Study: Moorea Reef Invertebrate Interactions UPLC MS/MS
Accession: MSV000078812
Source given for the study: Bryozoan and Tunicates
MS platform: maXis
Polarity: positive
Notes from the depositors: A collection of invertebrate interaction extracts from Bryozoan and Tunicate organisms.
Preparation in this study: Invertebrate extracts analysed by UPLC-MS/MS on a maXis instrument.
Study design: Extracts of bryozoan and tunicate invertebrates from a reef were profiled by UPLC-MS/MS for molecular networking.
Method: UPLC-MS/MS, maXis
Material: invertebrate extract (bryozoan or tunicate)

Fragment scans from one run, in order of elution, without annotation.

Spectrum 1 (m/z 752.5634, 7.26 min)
81.9398 11
168.0778 11
184.0732 100
226.9468 13
361.2706 23
362.2697 11
374.2944 13
389.1498 11
392.3020 13
466.2416 11
563.5345 21
564.5380 30
572.4717 13
650.1105 12

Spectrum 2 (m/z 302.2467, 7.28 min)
47.0688 61
105.0729 59
107.0881 53
119.0871 100
121.0946 57
124.9951 54
129.0727 54
133.1124 58
170.1088 59
172.9586 56
185.1245 66
207.1390 64
219.1406 54
229.1543 62

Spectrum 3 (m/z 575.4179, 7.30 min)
117.0923 18
133.0849 21
151.0723 16
210.1889 20
227.2553 15
247.1969 15
281.1722 16
347.1903 16
386.4313 16
421.1713 16
428.3160 24
476.3551 17
572.4010 17
575.4114 100

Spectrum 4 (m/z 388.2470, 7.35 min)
74.9119 15
133.0322 13
158.0924 14
158.9990 14
212.1323 18
227.8585 15
284.1015 16
286.1973 15
317.1505 14
339.2315 16
341.1775 75
342.1835 30
386.3970 55
388.2461 100

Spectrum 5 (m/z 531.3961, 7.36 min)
168.0682 11
184.0729 15
216.1185 11
228.2309 100
229.2333 19
232.2933 12
255.9350 11
312.8755 12
446.2160 11
490.8839 11
495.2800 12
510.2493 13
511.4135 12
531.3967 52

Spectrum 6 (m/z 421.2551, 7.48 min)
48.9400 67
131.0026 74
131.0846 68
180.8437 70
196.1183 71
204.1142 65
224.0521 65
276.1683 77
282.1633 80
292.2413 77
298.3730 70
317.9510 67
343.1930 100
389.2628 72

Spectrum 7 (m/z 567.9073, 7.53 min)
211.1531 22
397.0996 22
402.7649 100
403.2653 45
403.7680 40
405.7870 26
408.2950 29
415.2612 25
425.7740 22
464.3543 32
562.9883 22
565.3524 78
565.4097 23
566.3667 53

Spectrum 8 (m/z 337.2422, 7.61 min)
75.9588 34
98.9880 31
131.0002 30
151.1434 32
209.1562 35
218.1937 39
224.1298 99
225.1305 74
238.2484 36
295.1906 45
296.1977 46
313.2050 100
314.2061 38
331.2144 58

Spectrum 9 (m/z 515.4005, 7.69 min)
187.0861 7
231.1421 12
233.1486 4
288.0337 4
348.1940 7
350.2564 100
350.7586 46
351.2603 18
351.7554 7
387.2404 5
473.3411 4
501.7480 4
512.4510 3
515.4075 4

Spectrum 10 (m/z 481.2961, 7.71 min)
199.0177 29
200.1985 60
200.2261 32
201.2039 50
205.1945 33
335.3449 29
340.1406 31
343.2120 32
349.2032 43
355.2242 71
462.3371 41
478.4278 28
479.4235 29
481.2907 100

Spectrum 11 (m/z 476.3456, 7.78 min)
121.1086 23
127.0828 12
135.0839 14
150.1325 13
177.1584 15
207.1376 14
235.1697 13
305.2557 22
343.1933 100
344.1937 24
359.2337 14
361.2036 33
362.2031 14
452.2313 13

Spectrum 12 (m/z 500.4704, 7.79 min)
158.1072 9
200.1985 29
219.1992 8
244.2252 74
245.2311 21
283.2615 68
284.2684 8
300.8794 8
343.1861 12
353.1785 9
415.1960 8
438.4292 10
453.2151 8
500.4662 100

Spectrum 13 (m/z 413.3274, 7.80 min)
111.1141 14
112.0827 14
162.9505 13
192.0011 16
211.1009 14
268.1655 15
269.0261 13
274.9863 14
320.9243 14
321.1830 14
341.1708 13
346.0013 14
367.1955 23
413.3222 100

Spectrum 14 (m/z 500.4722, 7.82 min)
153.0194 14
184.0743 14
200.2009 44
244.2251 100
245.2257 19
283.2632 71
284.2656 18
300.8818 13
337.1936 18
342.2489 14
433.2065 16
438.4282 15
451.2291 13
482.4587 15

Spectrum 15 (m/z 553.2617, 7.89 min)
104.1104 19
184.0770 21
233.1549 19
248.1296 25
256.2626 100
270.2315 19
341.1280 22
349.2764 21
388.2359 21
414.8439 19
419.1817 26
423.2287 29
437.3075 21
483.3553 21

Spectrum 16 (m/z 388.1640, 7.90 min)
116.0529 59
143.0865 59
147.1107 100
176.9970 72
204.1827 77
211.2109 61
267.1603 66
267.1831 72
289.9105 65
311.1985 73
317.1828 66
341.1797 78
342.1892 72
348.1917 65

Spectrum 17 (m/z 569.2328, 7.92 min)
116.1278 35
184.1271 32
238.1345 34
341.1712 41
352.1628 33
373.7900 39
421.3099 48
431.2971 37
471.2880 33
566.4195 34
566.5350 33
567.3586 36
567.5372 34
569.2284 100

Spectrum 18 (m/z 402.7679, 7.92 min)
104.1080 21
155.0061 19
161.1378 21
177.1610 20
184.0688 28
189.1703 19
335.2151 23
340.2797 19
341.1755 100
342.1736 43
343.1897 27
359.1884 23
400.3761 22
401.2413 74

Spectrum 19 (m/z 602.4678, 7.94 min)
128.8941 18
159.0816 18
231.1424 18
256.2619 18
300.2881 100
301.2912 38
312.3230 19
344.3015 21
367.2011 20
386.8376 17
387.3228 17
392.2352 19
580.9391 17
600.6289 21

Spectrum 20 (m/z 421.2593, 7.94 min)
107.0511 46
124.9394 71
124.9950 48
147.1147 100
151.0770 52
153.0637 46
155.0147 55
159.1142 48
171.0619 78
179.1466 46
181.1006 49
208.0631 45
225.0745 48
343.1942 50

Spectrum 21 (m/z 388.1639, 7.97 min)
116.0554 100
117.0705 46
208.1031 46
241.0898 63
284.0875 48
285.1680 47
293.1837 48
341.1677 53
342.1769 85
350.1236 47
356.1749 51
373.1648 49
386.2675 50
386.3915 61

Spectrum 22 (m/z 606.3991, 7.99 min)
160.0890 60
199.1296 80
204.0858 61
231.1725 59
381.7375 61
402.7830 71
403.2580 67
416.2785 60
559.2230 61
571.8518 59
603.4620 100
604.4529 58
604.4954 75
606.4041 98

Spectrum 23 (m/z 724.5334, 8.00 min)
72.0258 21
150.0422 15
168.0724 15
184.0726 100
339.2271 15
361.2729 44
362.2871 16
364.2548 17
403.2702 17
464.3515 22
659.2860 72
660.2934 39
686.5199 17
721.4229 17

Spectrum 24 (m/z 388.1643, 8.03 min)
140.9674 28
147.1153 100
166.0680 23
218.9962 26
263.2216 24
278.0956 24
283.2671 22
333.2173 29
341.1808 25
345.2397 30
356.6559 24
362.2103 24
365.1423 27
374.1554 26

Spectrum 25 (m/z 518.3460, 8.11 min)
177.1133 9
184.0704 14
257.2695 9
274.1361 8
302.2127 11
388.2669 10
389.2826 9
390.7753 9
407.2746 11
464.3517 13
515.3884 17
516.3276 36
516.3935 21
518.3428 100

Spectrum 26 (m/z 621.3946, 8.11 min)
181.1221 17
262.1385 18
263.1216 21
277.1627 18
287.1803 18
378.2716 17
416.7871 18
452.2311 21
471.2879 18
471.7413 20
563.3600 18
591.2579 33
592.2573 22
621.3885 100

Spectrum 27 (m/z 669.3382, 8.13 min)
181.0225 17
184.0692 17
186.0755 16
212.2354 15
245.1077 20
344.1911 17
369.1830 100
409.7717 15
557.2068 19
558.2178 16
613.2648 45
614.2685 30
615.2690 17
669.3377 28

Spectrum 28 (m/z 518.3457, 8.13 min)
203.0219 27
266.1358 24
300.0488 19
311.1924 22
346.7271 20
359.1847 22
390.7834 20
416.1006 21
422.3108 20
474.3241 21
512.9572 20
516.3251 69
516.3951 23
518.3418 100

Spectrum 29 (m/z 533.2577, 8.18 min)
91.0560 16
104.1104 12
303.2268 10
341.1707 16
464.3641 10
489.2649 14
515.2419 88
516.2476 26
517.2485 21
518.2349 13
531.2343 10
531.3727 15
531.4022 11
533.2517 100

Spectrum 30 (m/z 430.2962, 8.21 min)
105.0744 29
118.0259 24
157.0212 23
162.1340 27
170.0982 23
202.0819 24
223.1451 23
301.0934 24
313.1953 37
318.1645 100
320.1893 23
320.2213 23
334.1035 24
428.4802 28

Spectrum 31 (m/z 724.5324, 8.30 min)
149.1279 26
168.0755 36
184.0730 74
185.0771 29
203.1779 18
279.2662 42
361.2712 100
362.2761 42
364.2596 27
403.2711 31
408.7776 21
583.4971 21
667.4727 20
722.4132 26

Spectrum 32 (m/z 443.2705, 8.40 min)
175.1128 16
184.1246 17
240.9236 14
310.7122 15
323.2249 43
324.2322 20
341.2392 99
342.2401 31
353.2688 14
359.2473 100
360.2505 34
363.2979 14
378.2646 23
399.2709 16

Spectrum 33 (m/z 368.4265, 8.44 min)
61.0517 6
98.1034 8
105.0706 8
109.1024 8
125.0019 10
159.1220 17
184.0702 8
207.9287 7
211.8012 7
212.9983 10
239.1149 7
262.2483 6
349.2616 8
368.4235 100

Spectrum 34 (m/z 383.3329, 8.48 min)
105.0705 37
125.0009 38
133.1041 79
157.0977 48
183.1263 41
184.0710 100
197.1331 40
199.1458 37
215.1401 44
239.1801 45
252.1900 40
253.2027 39
273.8467 43
365.3241 79

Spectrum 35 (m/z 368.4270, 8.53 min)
50.0061 12
154.9436 18
158.0649 11
159.1219 9
170.0177 11
175.1338 12
235.1271 13
243.1763 11
264.2813 12
276.2646 9
317.7813 13
320.8699 11
332.2379 15
368.4245 100

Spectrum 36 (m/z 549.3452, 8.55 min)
104.1083 26
124.9951 32
139.0728 28
141.0524 27
184.0727 29
225.0799 29
235.1849 27
329.2066 26
341.1792 26
363.1308 25
367.1900 25
434.2693 31
492.3344 26
549.3399 100

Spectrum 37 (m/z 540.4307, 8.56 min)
212.2325 43
216.0540 21
220.0896 25
228.1226 21
236.2323 21
248.0825 27
256.2635 29
283.2555 32
320.9196 21
355.0014 27
424.4757 22
474.2461 24
537.3358 23
540.4285 100

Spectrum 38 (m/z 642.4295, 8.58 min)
71.9396 25
188.1074 28
222.1537 26
226.9479 41
231.1755 26
254.1366 29
275.1708 31
393.7253 25
563.8701 27
625.2215 29
639.4940 100
639.5591 25
640.5070 50
640.6852 28

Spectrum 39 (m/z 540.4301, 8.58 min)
96.9991 10
111.0439 11
130.0913 11
222.1210 9
256.2632 18
269.2347 11
288.9252 9
292.9011 12
301.2899 11
417.3992 10
451.5203 11
453.1785 10
486.2359 11
540.4235 100

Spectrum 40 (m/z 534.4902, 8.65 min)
228.2311 5
229.2489 3
235.1178 3
253.7313 3
256.2621 100
257.2656 7
265.2612 3
288.1284 3
308.1474 3
384.8298 3
436.2847 3
531.4824 3
532.3542 3
534.4848 31

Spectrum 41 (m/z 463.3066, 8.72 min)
125.0950 33
139.1055 32
141.0536 33
237.1898 32
243.9984 28
255.1936 26
332.1576 33
350.3246 30
351.1727 52
407.2360 31
438.2056 31
445.4591 29
461.2570 28
463.3012 100

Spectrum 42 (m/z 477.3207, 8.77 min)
53.0523 16
133.0986 16
153.0549 59
154.0571 16
166.1013 19
171.0647 17
195.0059 18
215.8845 14
243.1916 14
253.0610 17
305.1694 15
365.1901 83
417.3267 16
477.3176 100

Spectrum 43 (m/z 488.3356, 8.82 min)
117.9891 11
135.0930 13
144.0732 14
167.0664 12
250.7334 11
313.2551 10
349.1642 11
387.2054 13
409.7668 14
430.3059 13
458.4997 12
459.5607 11
485.2794 10
488.3307 100

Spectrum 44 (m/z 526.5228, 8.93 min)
164.1790 13
242.2531 36
255.2317 13
256.2615 54
270.2793 52
283.2625 81
284.2955 27
297.2771 42
298.2775 19
311.2924 38
359.1917 16
413.2592 26
414.2665 14
526.5153 100

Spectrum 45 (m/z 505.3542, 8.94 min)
135.0536 26
140.9270 27
170.0877 30
183.2185 28
239.0866 28
240.9107 40
249.1068 100
371.1601 30
390.2639 26
397.7889 35
437.1320 30
503.2768 30
503.3579 32
503.4285 28

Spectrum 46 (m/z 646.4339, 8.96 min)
122.8936 33
169.0492 46
229.1931 36
285.2497 33
339.2639 35
586.4007 33
587.4261 54
642.5225 55
643.3013 34
643.5247 63
644.2927 41
644.4164 60
644.5807 100
646.4271 89

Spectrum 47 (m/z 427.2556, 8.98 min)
155.0809 23
164.9878 50
178.9982 100
180.9793 48
194.9948 27
197.0096 70
198.9973 22
210.9959 27
213.0039 28
229.0056 31
247.0639 23
265.0746 26
281.0781 24
427.2580 52

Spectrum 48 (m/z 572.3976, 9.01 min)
218.1053 7
248.1276 25
249.1249 13
256.2627 8
266.1435 8
267.1465 7
391.2041 7
399.2427 9
400.2474 14
460.2631 7
460.3101 8
512.3716 19
570.5428 8
572.3939 100

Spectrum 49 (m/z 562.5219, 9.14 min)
87.0491 5
135.0793 5
165.0955 7
226.9521 12
242.2435 6
256.2634 48
257.2671 26
258.2726 9
266.1437 5
284.0612 6
284.2932 58
285.2998 18
542.8782 6
562.5154 100

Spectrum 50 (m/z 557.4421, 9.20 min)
155.0807 10
184.0704 14
237.1103 17
276.2610 11
285.2623 10
286.2710 12
311.2928 10
311.3168 22
313.2869 13
439.3387 13
449.2329 24
501.4495 11
554.8484 14
557.4360 100

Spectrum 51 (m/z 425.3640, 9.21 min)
101.8558 51
146.0542 61
165.0954 100
179.0642 59
219.0963 58
220.9303 61
221.9376 51
222.9224 67
262.9055 53
298.3423 87
299.3531 83
321.1868 59
362.8617 79
423.4682 71

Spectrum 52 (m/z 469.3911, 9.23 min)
135.1115 6
151.1504 6
155.1005 4
172.1203 6
197.2089 6
212.9689 5
314.8130 5
343.1804 6
403.3063 5
424.6516 5
451.0896 5
466.0302 6
466.3566 5
469.3860 100

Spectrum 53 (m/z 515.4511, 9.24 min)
117.0559 100
228.2296 50
243.0208 24
256.2621 73
283.2634 33
284.2635 25
312.3024 29
341.1826 28
370.2565 31
449.2420 45
450.2436 36
468.8426 23
512.4974 69
513.4066 70

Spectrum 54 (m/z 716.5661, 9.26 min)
126.0803 7
164.0085 7
184.0727 100
184.1244 7
227.1742 7
262.2545 13
307.3029 6
325.2780 7
339.2908 7
350.2729 7
516.4751 8
575.5342 9
655.4553 7
656.4730 8

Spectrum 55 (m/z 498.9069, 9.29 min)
90.9795 34
121.0967 33
152.1841 29
155.1105 39
158.9337 34
158.9635 82
159.1110 35
212.2353 36
226.9511 100
243.0954 36
311.2906 38
369.1669 24
405.3463 29
496.2679 31

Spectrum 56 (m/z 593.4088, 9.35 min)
81.9667 15
119.0871 16
211.0553 20
213.0745 58
229.0703 30
283.2668 28
404.6776 16
419.2374 20
479.2561 28
533.3806 17
590.5532 15
590.7504 22
591.3879 56
593.4001 100

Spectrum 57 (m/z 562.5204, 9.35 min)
128.9619 15
158.9638 17
184.0742 19
226.9491 32
230.1849 16
256.2602 100
257.2644 15
282.2703 20
284.2912 26
308.8983 15
309.2818 17
329.1596 22
491.4166 18
562.5150 67

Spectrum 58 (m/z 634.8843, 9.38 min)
101.1265 31
150.1009 28
158.9653 48
226.9519 100
265.2710 28
275.3198 29
311.2896 61
311.3257 33
382.2900 29
441.3094 42
488.4876 34
489.4740 37
591.3697 33
613.5029 35

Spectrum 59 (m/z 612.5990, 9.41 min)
128.1094 20
270.3030 25
284.3122 16
311.1499 17
311.2947 100
342.1862 18
358.2010 17
431.2180 16
451.2457 16
580.0714 17
608.6922 17
609.3291 16
609.6893 29
610.7169 17

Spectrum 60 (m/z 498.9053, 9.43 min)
140.9576 19
158.9628 100
160.9709 19
205.1183 14
212.2290 12
219.1694 18
226.9464 15
226.9679 21
230.9455 20
248.2167 22
311.3075 14
383.1646 21
496.3513 21
497.3771 15

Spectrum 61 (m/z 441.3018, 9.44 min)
143.0266 64
171.0069 60
172.1246 48
179.0612 55
184.0751 42
314.1107 48
315.1582 99
316.1512 47
319.1611 55
328.1277 51
372.1605 100
396.7341 44
399.2219 58
438.1843 44

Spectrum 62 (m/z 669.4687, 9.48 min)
166.0269 36
175.1573 36
187.1499 40
214.1531 50
226.9557 38
247.1559 46
252.1874 35
311.2607 100
364.2602 54
602.4338 35
605.4016 44
666.4966 45
667.3992 49
669.4630 97

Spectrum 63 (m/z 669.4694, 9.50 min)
149.0888 48
183.1110 52
226.9614 48
308.1508 71
311.2590 74
325.1628 45
364.2573 100
434.2679 42
441.3176 43
458.8322 45
605.4028 55
606.4116 43
627.5139 48
666.5099 48

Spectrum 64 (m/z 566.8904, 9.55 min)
119.0915 24
135.1186 27
138.0240 23
147.1138 22
158.9628 60
174.1402 23
185.1163 26
226.9515 100
264.1874 24
275.1910 24
309.2808 23
311.3131 26
564.3719 49
565.1422 22

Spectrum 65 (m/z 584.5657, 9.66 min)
119.9592 7
201.1305 7
256.2611 24
284.2951 26
298.2743 9
311.2896 14
312.2942 8
326.3047 7
328.3161 9
519.3594 15
520.3752 7
567.5566 8
582.5464 24
584.5600 100

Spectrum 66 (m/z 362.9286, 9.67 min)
61.9501 21
95.0872 33
105.0726 29
145.1004 24
157.1012 30
158.9629 59
171.1142 29
217.0405 21
226.9526 100
234.7765 48
243.1515 21
275.1615 25
333.1740 22
361.2876 41

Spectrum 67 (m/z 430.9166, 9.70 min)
90.9786 20
149.0232 15
153.0268 23
158.9628 100
184.0811 26
184.8916 18
203.1464 16
226.9547 29
298.3455 15
303.1849 16
304.3427 21
313.3008 15
359.1768 20
429.3657 20

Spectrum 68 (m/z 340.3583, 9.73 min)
121.0966 27
133.0044 29
142.1552 39
149.1325 27
215.7616 4
217.1134 13
256.2625 29
295.3061 36
326.1676 25
340.3577 100

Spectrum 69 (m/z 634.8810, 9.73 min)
64.8959 8
155.9091 9
158.9634 8
195.1058 8
205.1214 7
226.9506 100
227.9525 10
261.1603 9
264.2519 9
294.9336 7
459.4414 8
557.4045 8
600.5070 8
601.4188 7

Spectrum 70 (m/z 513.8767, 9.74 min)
108.0825 17
117.0512 17
158.9637 22
181.0524 18
210.2060 14
226.9480 28
256.2627 14
283.2581 25
312.9525 15
450.2451 16
511.3984 19
511.4443 13
511.8672 14
513.8706 100

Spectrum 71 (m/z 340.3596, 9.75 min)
102.0920 19
114.0917 16
123.1187 19
135.0977 11
137.9679 16
143.1269 13
149.1277 13
172.1694 13
222.1539 12
256.2658 10
297.2028 12
298.3113 15
320.1219 10
340.3593 100

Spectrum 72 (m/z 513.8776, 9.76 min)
84.9317 18
117.0522 27
177.1001 18
199.0652 22
224.9046 21
256.2594 18
273.1754 25
312.2986 23
337.8222 17
381.2933 19
449.2441 30
479.8325 25
483.3025 20
513.8704 100

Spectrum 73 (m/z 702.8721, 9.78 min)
119.0844 39
184.0747 47
226.9527 100
264.2165 19
265.2520 21
287.1804 17
311.2566 23
325.2702 29
339.2870 41
340.2907 19
362.9288 35
645.3882 17
666.5469 18
700.4827 20

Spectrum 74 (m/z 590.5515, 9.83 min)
135.1162 13
197.0750 15
283.2614 14
284.2928 100
288.2668 13
303.1505 13
312.3243 25
314.3405 13
336.3268 24
338.3438 47
499.3941 13
588.4771 22
588.5579 18
590.5458 68

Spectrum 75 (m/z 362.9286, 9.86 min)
146.9955 25
151.0771 29
153.9435 30
158.9621 56
226.9528 100
235.1269 32
251.0896 27
277.2073 29
293.1330 24
317.1927 27
361.1512 24
361.1985 43
361.2463 24
361.2797 25

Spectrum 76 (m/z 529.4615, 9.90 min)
183.1432 18
217.0871 17
228.2306 22
235.1024 18
261.1410 16
275.1611 17
411.1409 22
431.3835 17
459.3135 18
482.3800 25
526.5690 17
527.3954 22
527.4418 57
529.4558 100

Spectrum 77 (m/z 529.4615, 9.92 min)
107.9669 55
123.0415 64
132.9817 61
158.9639 61
183.1462 55
229.1663 63
309.1294 72
342.2565 59
401.2603 68
421.2652 59
482.3894 83
518.0151 67
526.6335 69
527.4451 100

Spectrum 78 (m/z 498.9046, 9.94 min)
70.8860 21
90.9769 18
135.1188 18
158.9648 100
192.1366 22
212.2530 20
226.9506 79
237.0771 19
287.0089 20
311.0700 17
423.2314 18
441.3435 17
447.8647 20
455.4224 18

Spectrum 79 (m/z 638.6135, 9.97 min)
158.9664 20
226.9491 68
283.2637 51
312.3268 21
329.3222 24
357.3487 28
382.3628 26
383.3603 33
385.1655 19
585.5992 19
635.4484 94
635.5683 32
636.4523 61
638.6071 100

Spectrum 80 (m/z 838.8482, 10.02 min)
137.9490 26
184.0755 64
226.9467 46
243.9487 21
244.9905 29
294.9455 26
354.1957 20
362.9254 49
430.9139 100
527.0344 21
730.7567 24
769.4792 22
783.5257 53
784.5234 23

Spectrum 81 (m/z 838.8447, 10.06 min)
109.1044 18
147.1137 18
184.0710 58
226.9483 64
294.9475 28
362.9211 51
399.2387 22
430.9125 100
684.7916 19
783.5261 21
809.6550 19
835.5654 26
835.6219 27
836.6002 24

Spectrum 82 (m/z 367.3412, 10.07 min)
105.0682 53
111.0806 47
115.0523 47
119.0784 57
131.0779 44
137.1305 44
145.0984 48
159.1189 100
164.9342 59
212.1716 67
241.1920 47
273.2642 57
291.1579 60
367.3386 51

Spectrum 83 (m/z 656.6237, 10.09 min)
137.1305 17
172.0442 17
181.0473 23
217.1605 19
226.9525 16
255.1337 18
257.0689 15
367.9031 15
529.4443 15
541.5073 17
600.5564 15
646.0187 17
654.5549 16
656.6154 100

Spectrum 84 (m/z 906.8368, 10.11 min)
135.1115 22
137.0582 25
226.9523 68
279.2076 25
362.9246 100
365.1724 23
430.9077 80
566.9031 22
567.9090 27
602.4434 23
634.8827 46
656.4840 24
731.6389 23
901.4115 30

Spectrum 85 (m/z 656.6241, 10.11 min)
158.9611 18
171.0671 16
176.9306 19
226.9942 19
325.1984 18
328.2182 20
328.3191 21
339.3884 17
441.3172 18
520.5025 17
566.3669 17
600.4727 17
654.4726 24
656.6158 100

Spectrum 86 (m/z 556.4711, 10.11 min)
152.0442 13
226.9549 18
246.1906 14
247.1684 11
269.1826 13
271.1736 19
284.2921 13
288.2867 11
391.3138 14
431.3710 13
511.3452 14
553.8553 11
554.5529 16
556.4720 100

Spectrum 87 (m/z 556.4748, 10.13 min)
123.0391 50
158.9636 53
160.1243 45
161.1353 50
171.1113 43
226.9496 100
299.1877 50
311.2893 81
330.8842 48
385.2118 52
396.9485 44
489.4254 47
554.9184 49
556.4800 82

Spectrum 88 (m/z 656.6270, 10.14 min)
123.0458 51
133.9189 67
169.0466 51
202.9593 52
226.9503 100
231.1423 57
273.1949 74
350.2652 52
380.1460 51
382.3596 51
557.4245 57
558.4614 52
591.5625 61
654.4116 53

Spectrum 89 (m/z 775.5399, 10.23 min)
146.9841 11
184.0723 100
196.0719 17
226.9483 20
268.9543 10
282.2785 10
314.3122 11
315.2897 11
430.9140 11
596.5612 25
597.5609 14
615.5669 14
648.0774 10
775.5343 59

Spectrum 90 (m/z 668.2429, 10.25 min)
116.0741 53
158.9760 62
185.1511 48
226.9501 100
264.1869 56
313.3252 49
341.2263 46
387.2480 51
430.9109 44
569.5612 51
649.3987 46
664.6398 67
665.5065 67
668.2396 46

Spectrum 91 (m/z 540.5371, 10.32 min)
123.0418 16
165.0805 15
186.1356 16
200.9532 22
256.2646 36
257.2719 24
270.9747 16
284.2981 25
285.2971 17
311.2925 58
312.3021 22
327.1824 16
487.2909 17
540.5369 100
